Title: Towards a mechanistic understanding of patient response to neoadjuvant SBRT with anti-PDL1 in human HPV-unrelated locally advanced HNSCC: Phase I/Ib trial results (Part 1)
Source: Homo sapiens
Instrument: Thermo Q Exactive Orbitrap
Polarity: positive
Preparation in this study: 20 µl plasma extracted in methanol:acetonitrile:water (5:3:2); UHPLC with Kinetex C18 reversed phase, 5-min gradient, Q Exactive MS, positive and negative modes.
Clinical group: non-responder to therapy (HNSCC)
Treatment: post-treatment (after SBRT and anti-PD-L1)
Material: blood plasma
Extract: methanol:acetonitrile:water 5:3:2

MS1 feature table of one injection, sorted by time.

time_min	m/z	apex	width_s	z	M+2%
3.86	178.949	7.7e4	4	-	-
3.86	131.023	7.6e4	1	-	-
3.86	614.776	6.9e4	7	-	-
3.86	240.232	5.0e4	2	-	-
3.86	166.999	4.9e4	3	-	-
3.86	88.113	4.4e4	2	-	-
3.87	369.351	2.9e5	6	1	-
3.87	99.532	5.6e4	7	-	-
3.87	187.071	5.2e4	3	-	-
3.87	171.959	7.2e4	3	-	-
3.87	111.092	4.9e4	3	-	-
3.88	129.102	4.2e4	2	-	-
3.89	512.334	1.8e5	3	-	-
3.89	75.101	1.3e5	5	-	-
3.89	140.011	7.0e4	11	-	-
3.89	182.033	4.7e4	3	-	-
3.90	225.987	7.5e4	7	-	-
3.90	593.157	7.1e4	5	-	-
3.90	103.032	6.2e4	2	-	-
3.90	129.066	4.9e4	3	-	-
3.90	158.117	4.7e4	3	-	-
3.90	197.992	4.2e4	3	-	-
3.90	125.972	4.1e4	3	-	-
3.90	447.117	3.7e4	2	-	-
3.91	85.067	6.4e4	6	-	-
3.92	124.041	4.1e4	4	-	-
3.93	69.046	2.7e5	24	-	-
3.93	582.207	2.1e5	8	1	-
3.93	102.067	1.8e5	21	-	-
3.93	190.979	1.6e5	15	-	-
3.93	656.225	1.3e5	13	-	-
3.93	168.016	1.1e5	4	-	-
3.93	367.991	8.6e4	6	-	-
3.93	105.091	8.4e4	21	-	-
3.93	344.014	8.2e4	7	-	-
3.93	174.999	7.4e4	7	-	-
3.93	101.035	6.3e4	6	-	-
3.93	141.066	5.9e4	5	-	-
3.93	81.018	5.3e4	4	-	-
3.93	297.242	5.0e4	2	-	-
